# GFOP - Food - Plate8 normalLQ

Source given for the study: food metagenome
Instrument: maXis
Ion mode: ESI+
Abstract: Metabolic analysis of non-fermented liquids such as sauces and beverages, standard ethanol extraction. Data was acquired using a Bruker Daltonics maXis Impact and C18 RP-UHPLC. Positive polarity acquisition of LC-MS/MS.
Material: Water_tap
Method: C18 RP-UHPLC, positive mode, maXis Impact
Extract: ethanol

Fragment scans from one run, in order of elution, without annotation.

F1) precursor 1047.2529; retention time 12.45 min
- 133.0855   10%
- 263.2358   9%
- 307.2630   70%
- 308.2669   15%
- 921.5211   11%
- 1043.7195   11%
- 1044.0487   11%
- 1044.3923   7%
- 1044.7250   9%
- 1047.2546   100%

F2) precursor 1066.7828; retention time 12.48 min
- 133.0869   11%
- 263.2354   11%
- 307.2628   100%
- 308.2650   22%
- 965.5466   21%
- 966.5527   13%
- 1063.2960   14%
- 1064.0671   20%
- 1064.4032   13%
- 1064.7349   12%

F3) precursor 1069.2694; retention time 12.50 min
- 133.0863   3%
- 263.2378   7%
- 307.2628   39%
- 308.2668   9%
- 636.4094   4%
- 647.3984   3%
- 965.5544   9%
- 966.5574   4%
- 1067.2942   3%
- 1069.2673   100%

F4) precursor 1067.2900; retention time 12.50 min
- 133.0861   10%
- 166.0900   8%
- 263.2350   14%
- 307.2627   100%
- 308.2652   19%
- 965.5517   24%
- 1063.7699   10%
- 1064.0692   9%
- 1064.3966   13%
- 1064.7340   12%

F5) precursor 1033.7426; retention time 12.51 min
- 133.0866   12%
- 245.2277   7%
- 263.2390   12%
- 307.2635   100%
- 308.2663   20%
- 309.2762   9%
- 921.5238   5%
- 1029.7122   9%
- 1030.0532   6%
- 1033.7446   37%

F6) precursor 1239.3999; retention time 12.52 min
- 239.1512   4%
- 245.2283   8%
- 263.2375   14%
- 307.2629   76%
- 308.2676   17%
- 341.2359   5%
- 1236.8467   4%
- 1236.9132   6%
- 1237.8704   4%
- 1239.3975   100%

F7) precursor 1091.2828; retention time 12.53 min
- 133.0866   5%
- 263.2392   8%
- 307.2637   38%
- 308.2688   9%
- 658.4215   6%
- 1009.5770   8%
- 1010.5859   5%
- 1087.7527   4%
- 1088.0834   4%
- 1091.2841   100%

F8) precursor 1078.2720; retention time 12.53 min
- 133.0842   6%
- 166.0929   4%
- 245.2270   7%
- 263.2374   9%
- 307.2639   73%
- 308.2689   12%
- 1009.5766   7%
- 1010.5953   4%
- 1076.7552   8%
- 1078.2727   100%

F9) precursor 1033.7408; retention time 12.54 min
- 177.1108   9%
- 245.2215   10%
- 263.2403   15%
- 307.2626   100%
- 308.2678   18%
- 309.2753   13%
- 921.5235   9%
- 1030.0431   7%
- 1030.7266   7%
- 1033.7474   60%

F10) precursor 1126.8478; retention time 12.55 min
- 245.2292   9%
- 263.2379   16%
- 307.2642   100%
- 308.2661   23%
- 309.2798   7%
- 1051.6785   13%
- 1052.6685   8%
- 1122.7899   7%
- 1123.0953   6%
- 1123.2898   7%

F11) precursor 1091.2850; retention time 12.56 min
- 133.0876   4%
- 263.2367   7%
- 307.2636   36%
- 308.2660   6%
- 1009.5818   5%
- 1010.5807   4%
- 1087.7490   4%
- 1088.0726   4%
- 1088.4237   4%
- 1091.2808   100%

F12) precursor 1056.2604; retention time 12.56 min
- 133.0858   5%
- 245.2270   7%
- 263.2390   14%
- 307.2641   60%
- 308.2676   12%
- 309.2760   6%
- 636.4100   4%
- 965.5541   9%
- 966.5616   5%
- 1056.2627   100%

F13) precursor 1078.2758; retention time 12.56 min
- 144.0797   7%
- 177.1118   6%
- 210.1147   6%
- 245.2253   7%
- 263.2393   17%
- 307.2643   82%
- 308.2671   21%
- 1009.5823   9%
- 1076.7571   8%
- 1078.2754   100%

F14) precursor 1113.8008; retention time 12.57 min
- 133.0830   9%
- 263.2368   12%
- 307.2644   100%
- 308.2666   18%
- 311.2939   7%
- 319.2198   7%
- 1051.6776   5%
- 1110.8186   5%
- 1111.7996   5%
- 1113.7979   72%

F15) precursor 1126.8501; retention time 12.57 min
- 245.2293   7%
- 263.2372   15%
- 307.2632   100%
- 308.2672   18%
- 309.2757   6%
- 679.9733   6%
- 1051.6757   16%
- 1052.6754   11%
- 1123.4330   5%
- 1123.7732   6%

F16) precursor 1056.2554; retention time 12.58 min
- 133.0860   7%
- 144.0786   5%
- 166.0895   4%
- 263.2362   10%
- 307.2632   65%
- 308.2650   13%
- 309.2758   6%
- 965.5514   8%
- 1053.7803   4%
- 1056.2611   100%

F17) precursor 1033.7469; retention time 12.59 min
- 133.0875   7%
- 245.2268   8%
- 263.2364   11%
- 307.2629   100%
- 308.2677   15%
- 309.2779   9%
- 921.5247   9%
- 1029.7090   8%
- 1030.0493   7%
- 1033.7455   54%

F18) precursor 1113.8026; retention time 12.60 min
- 133.0872   8%
- 144.0784   6%
- 177.1117   6%
- 245.2305   7%
- 263.2382   10%
- 307.2639   100%
- 308.2686   14%
- 309.2730   10%
- 1051.6649   9%
- 1113.7988   61%

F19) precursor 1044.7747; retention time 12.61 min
- 133.0860   10%
- 166.0889   8%
- 245.2239   9%
- 263.2354   16%
- 307.2619   100%
- 308.2656   21%
- 921.5245   20%
- 1040.7782   8%
- 1041.2756   14%
- 1041.7764   9%

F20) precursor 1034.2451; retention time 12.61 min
- 133.0871   9%
- 245.2262   13%
- 263.2345   16%
- 307.2623   100%
- 308.2663   32%
- 309.2762   15%
- 614.3921   6%
- 921.5294   8%
- 1030.7100   6%
- 1034.2465   92%

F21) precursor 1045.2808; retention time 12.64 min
- 245.2259   9%
- 263.2362   14%
- 307.2633   100%
- 308.2655   23%
- 614.3912   8%
- 921.5296   14%
- 1041.2777   8%
- 1041.7738   8%
- 1043.3828   12%
- 1043.7173   14%

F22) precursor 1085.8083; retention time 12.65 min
- 133.0845   10%
- 263.2374   15%
- 307.2632   100%
- 308.2677   26%
- 658.4198   12%
- 1009.5693   12%
- 1082.2761   15%
- 1082.7809   14%
- 1083.2769   14%
- 1085.8113   30%

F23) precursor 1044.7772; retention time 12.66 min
- 133.0867   13%
- 245.2262   11%
- 263.2380   17%
- 307.2624   100%
- 308.2684   26%
- 614.3927   9%
- 614.8950   9%
- 921.5268   24%
- 1041.2832   13%
- 1041.7695   9%

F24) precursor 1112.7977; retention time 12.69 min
- 133.0849   9%
- 245.2292   10%
- 263.2366   18%
- 307.2214   8%
- 307.2633   100%
- 308.2663   21%
- 1108.7566   6%
- 1108.8231   7%
- 1109.0840   8%
- 1112.7881   50%

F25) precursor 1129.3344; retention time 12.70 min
- 245.2259   8%
- 263.2369   12%
- 307.2635   68%
- 308.2674   21%
- 309.2727   6%
- 679.4709   5%
- 1051.6790   15%
- 1052.6837   7%
- 1127.8016   6%
- 1129.3320   100%

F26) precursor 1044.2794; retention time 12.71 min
- 133.0868   8%
- 263.2361   11%
- 307.2632   100%
- 308.2677   23%
- 614.3920   9%
- 921.5247   13%
- 922.5339   10%
- 1040.7787   11%
- 1041.2762   14%
- 1041.7743   14%

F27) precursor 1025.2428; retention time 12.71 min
- 133.0825   8%
- 188.1034   8%
- 245.2283   9%
- 263.2385   16%
- 307.2623   100%
- 308.2677   10%
- 877.4982   8%
- 1021.3679   9%
- 1023.7043   7%
- 1025.2454   57%

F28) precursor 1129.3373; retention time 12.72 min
- 245.2285   4%
- 263.2371   14%
- 307.2640   82%
- 308.2681   16%
- 309.2744   4%
- 319.2209   5%
- 1051.6737   14%
- 1052.6735   11%
- 1053.6823   4%
- 1129.3363   100%

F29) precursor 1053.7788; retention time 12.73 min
- 133.0853   16%
- 166.0907   12%
- 245.2287   12%
- 263.2373   22%
- 307.2637   100%
- 308.2681   33%
- 965.5526   19%
- 1049.7295   15%
- 1050.0629   12%
- 1050.3993   10%

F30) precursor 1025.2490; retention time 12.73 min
- 133.0874   6%
- 245.2266   7%
- 263.2358   12%
- 307.2627   100%
- 308.2665   18%
- 309.2778   6%
- 877.5107   6%
- 1021.3742   6%
- 1021.7154   6%
- 1025.2443   62%

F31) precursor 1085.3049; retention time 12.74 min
- 245.2279   10%
- 263.2375   20%
- 307.2641   100%
- 308.2671   23%
- 1009.5816   10%
- 1081.7745   15%
- 1082.2823   19%
- 1082.7681   18%
- 1083.2817   21%
- 1085.3073   59%

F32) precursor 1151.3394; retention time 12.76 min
- 245.2291   6%
- 263.2363   14%
- 307.2630   61%
- 308.2651   11%
- 351.2893   4%
- 1051.6669   3%
- 1052.6793   4%
- 1148.3329   3%
- 1149.8231   4%
- 1151.3458   100%

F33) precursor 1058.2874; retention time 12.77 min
- 133.0862   5%
- 263.2377   4%
- 307.2625   35%
- 308.2674   10%
- 965.5519   4%
- 1054.7491   4%
- 1055.2423   5%
- 1055.7592   77%
- 1056.2621   100%
- 1056.7595   70%

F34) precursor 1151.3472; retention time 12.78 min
- 133.0847   5%
- 245.2285   8%
- 263.2347   18%
- 264.2403   7%
- 307.2638   73%
- 308.2679   14%
- 1051.6838   8%
- 1148.8279   4%
- 1149.8468   4%
- 1151.3435   100%

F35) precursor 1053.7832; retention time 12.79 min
- 133.0850   9%
- 177.1107   7%
- 263.2374   9%
- 307.2630   100%
- 308.2676   31%
- 965.5521   14%
- 966.5412   8%
- 1049.7213   11%
- 1050.3907   12%
- 1053.7848   7%

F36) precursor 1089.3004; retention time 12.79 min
- 166.0910   13%
- 263.2389   13%
- 307.2631   100%
- 308.2650   22%
- 658.4199   14%
- 1009.5791   17%
- 1085.3129   26%
- 1085.8075   42%
- 1086.3074   23%
- 1087.7428   11%

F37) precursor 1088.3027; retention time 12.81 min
- 133.0863   14%
- 263.2376   15%
- 307.2638   100%
- 308.2662   23%
- 658.4163   14%
- 1009.5785   14%
- 1084.8030   40%
- 1085.3085   66%
- 1085.8076   46%
- 1086.3160   25%

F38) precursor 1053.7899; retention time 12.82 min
- 133.0860   10%
- 245.2242   8%
- 263.2363   15%
- 307.2623   100%
- 308.2688   16%
- 636.4005   8%
- 636.9062   8%
- 965.5423   18%
- 1049.7225   15%
- 1050.3906   13%

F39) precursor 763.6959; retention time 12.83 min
- 307.2643   1%
- 479.3924   1%
- 483.3812   1%
- 745.6857   10%
- 746.6868   6%
- 747.6897   1%
- 763.6961   100%

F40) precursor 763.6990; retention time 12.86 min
- 307.2639   1%
- 479.3915   1%
- 497.3999   1%
- 745.6855   11%
- 746.6881   7%
- 747.6870   2%
- 760.2654   1%
- 763.6963   100%

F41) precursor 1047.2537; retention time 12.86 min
- 263.2366   5%
- 307.2626   34%
- 308.2667   7%
- 614.3925   3%
- 921.5262   9%
- 922.5321   4%
- 1043.7136   4%
- 1044.0592   5%
- 1044.3850   3%
- 1047.2543   100%

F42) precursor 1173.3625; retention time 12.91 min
- 133.0868   4%
- 239.1482   5%
- 245.2292   8%
- 263.2383   18%
- 307.2635   66%
- 308.2664   13%
- 309.2750   4%
- 1051.6797   4%
- 1171.8529   4%
- 1173.3605   100%

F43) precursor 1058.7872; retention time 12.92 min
- 133.0852   5%
- 263.2377   5%
- 307.2634   43%
- 308.2661   13%
- 647.3937   4%
- 1055.2507   5%
- 1055.7576   79%
- 1056.2607   100%
- 1056.7626   82%
- 1057.2648   35%

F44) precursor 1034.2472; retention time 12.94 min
- 133.0875   6%
- 245.2264   7%
- 263.2372   10%
- 307.2630   74%
- 308.2684   15%
- 309.2766   7%
- 921.5302   13%
- 922.5338   5%
- 1032.7448   5%
- 1034.2494   100%

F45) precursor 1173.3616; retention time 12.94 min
- 133.0890   4%
- 177.1136   4%
- 245.2269   7%
- 263.2383   11%
- 307.2641   62%
- 308.2693   12%
- 1051.6799   4%
- 1171.3765   5%
- 1171.8235   4%
- 1173.3604   100%

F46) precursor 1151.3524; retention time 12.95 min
- 133.0861   5%
- 239.1491   5%
- 245.2250   7%
- 263.2380   18%
- 283.1749   4%
- 307.2637   54%
- 308.2658   17%
- 309.2804   5%
- 1051.6740   9%
- 1151.3457   100%

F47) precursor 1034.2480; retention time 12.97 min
- 133.0882   7%
- 245.2281   5%
- 263.2364   17%
- 307.2634   75%
- 308.2678   15%
- 309.2751   7%
- 614.3967   4%
- 921.5236   9%
- 922.5267   4%
- 1034.2480   100%

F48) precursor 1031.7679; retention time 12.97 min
- 245.2207   7%
- 263.2373   14%
- 307.2630   100%
- 308.2671   23%
- 921.5267   14%
- 1028.7106   11%
- 1029.0372   17%
- 1029.3745   12%
- 1029.7147   10%
- 1030.0507   9%

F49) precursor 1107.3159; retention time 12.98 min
- 109.1026   8%
- 245.2275   7%
- 263.2381   21%
- 307.2636   100%
- 308.2672   24%
- 1103.7461   8%
- 1104.7875   16%
- 1105.2919   14%
- 1105.7931   13%
- 1107.3218   79%

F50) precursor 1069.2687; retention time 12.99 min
- 133.0860   4%
- 166.0902   4%
- 263.2366   8%
- 307.2629   36%
- 308.2672   8%
- 636.4072   5%
- 636.9153   4%
- 965.5549   11%
- 966.5549   5%
- 1069.2686   100%

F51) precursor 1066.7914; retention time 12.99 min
- 263.2370   12%
- 307.2635   100%
- 308.2651   21%
- 965.5557   20%
- 966.5520   12%
- 1063.7356   12%
- 1063.7853   13%
- 1064.0670   16%
- 1064.3953   15%
- 1064.7307   17%

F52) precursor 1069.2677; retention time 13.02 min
- 133.0866   3%
- 245.2269   3%
- 263.2370   7%
- 307.2633   41%
- 308.2674   10%
- 636.4071   4%
- 636.9142   4%
- 965.5515   9%
- 966.5533   4%
- 1069.2679   100%

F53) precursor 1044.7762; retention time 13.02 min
- 133.0872   9%
- 263.2369   15%
- 307.2636   100%
- 308.2672   21%
- 614.3966   11%
- 921.5236   22%
- 922.5312   7%
- 1041.2802   7%
- 1041.7776   9%
- 1043.0536   7%

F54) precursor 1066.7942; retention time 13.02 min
- 133.0859   11%
- 263.2375   16%
- 307.2643   100%
- 308.2665   22%
- 965.5544   21%
- 1063.7354   17%
- 1064.0624   18%
- 1064.3975   19%
- 1064.7377   19%
- 1065.0663   13%

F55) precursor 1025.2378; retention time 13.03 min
- 133.0848   10%
- 177.1127   4%
- 245.2265   8%
- 263.2376   10%
- 307.2640   75%
- 308.2675   15%
- 309.2765   6%
- 877.4966   11%
- 878.5056   5%
- 1025.2408   100%

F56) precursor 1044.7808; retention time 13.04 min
- 133.0857   11%
- 245.2260   9%
- 263.2364   13%
- 307.2634   100%
- 308.2658   25%
- 614.3930   10%
- 921.5247   21%
- 922.5304   8%
- 1041.2787   8%
- 1041.7800   8%

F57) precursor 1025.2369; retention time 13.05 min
- 133.0868   7%
- 177.1145   6%
- 245.2292   6%
- 263.2368   13%
- 307.2634   90%
- 308.2670   21%
- 309.2773   6%
- 877.4952   10%
- 878.5046   6%
- 1025.2416   100%

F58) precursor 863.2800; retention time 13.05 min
- 133.0866   11%
- 245.2285   11%
- 284.1962   11%
- 307.2628   70%
- 308.2668   16%
- 700.4270   14%
- 700.9253   9%
- 722.9423   12%
- 853.5476   11%
- 863.2775   100%

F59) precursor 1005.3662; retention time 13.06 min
- 133.0870   11%
- 177.1129   6%
- 263.2365   9%
- 307.2631   100%
- 308.2669   23%
- 309.2773   10%
- 1002.7290   17%
- 1003.2272   25%
- 1003.7289   22%
- 1005.3588   47%

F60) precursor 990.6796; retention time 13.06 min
- 133.0860   10%
- 177.1107   5%
- 245.2268   7%
- 263.2351   8%
- 264.2382   4%
- 307.2634   100%
- 308.2656   17%
- 309.2755   5%
- 351.2956   4%
- 990.6874   43%

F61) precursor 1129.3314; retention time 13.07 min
- 245.2273   7%
- 263.2354   16%
- 307.2628   90%
- 308.2660   24%
- 679.4688   5%
- 679.9744   5%
- 1051.6774   17%
- 1052.6803   9%
- 1053.6786   4%
- 1129.3344   100%

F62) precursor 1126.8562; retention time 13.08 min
- 133.0853   5%
- 245.2267   10%
- 263.2370   16%
- 307.2633   100%
- 308.2668   21%
- 309.2761   5%
- 679.9700   4%
- 1051.6802   16%
- 1052.6819   10%
- 1123.4351   5%

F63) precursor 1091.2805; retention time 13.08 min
- 133.0861   14%
- 263.2370   13%
- 307.2640   100%
- 308.2670   16%
- 1087.4125   11%
- 1087.7461   21%
- 1088.0807   20%
- 1088.4154   14%
- 1088.7542   13%
- 1091.2819   78%

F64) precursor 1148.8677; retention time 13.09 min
- 133.0859   12%
- 195.1242   6%
- 239.1498   6%
- 245.2265   13%
- 263.2385   24%
- 307.2631   100%
- 308.2649   21%
- 309.2742   6%
- 1051.6772   6%
- 1146.1067   5%

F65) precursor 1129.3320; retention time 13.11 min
- 133.0857   5%
- 245.2269   10%
- 263.2370   16%
- 281.2503   4%
- 307.2635   93%
- 308.2668   24%
- 309.2725   5%
- 1051.6770   19%
- 1052.6764   10%
- 1129.3326   100%

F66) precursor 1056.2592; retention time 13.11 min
- 133.0872   12%
- 177.1122   6%
- 245.2268   8%
- 263.2371   14%
- 307.2633   100%
- 308.2668   22%
- 309.2757   6%
- 965.5542   7%
- 1054.7346   6%
- 1056.2590   50%

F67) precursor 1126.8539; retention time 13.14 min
- 245.2263   10%
- 263.2377   13%
- 307.2636   100%
- 308.2665   16%
- 309.2765   8%
- 1051.6793   13%
- 1122.7539   8%
- 1123.1006   12%
- 1123.4314   10%
- 1123.7781   9%

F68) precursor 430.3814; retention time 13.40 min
- 136.0895   4%
- 149.0950   3%
- 164.0824   37%
- 165.0909   100%
- 166.0938   15%
- 191.1106   4%
- 205.1209   8%
- 430.3837   35%

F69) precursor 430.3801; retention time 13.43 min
- 121.0639   3%
- 136.0872   6%
- 137.0957   6%
- 164.0853   27%
- 165.0909   100%
- 166.0930   12%
- 177.0898   3%
- 191.1084   3%
- 205.1207   9%
- 430.3817   33%

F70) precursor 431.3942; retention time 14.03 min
- 137.0991   4%
- 164.0864   4%
- 165.0925   100%
- 166.0946   14%
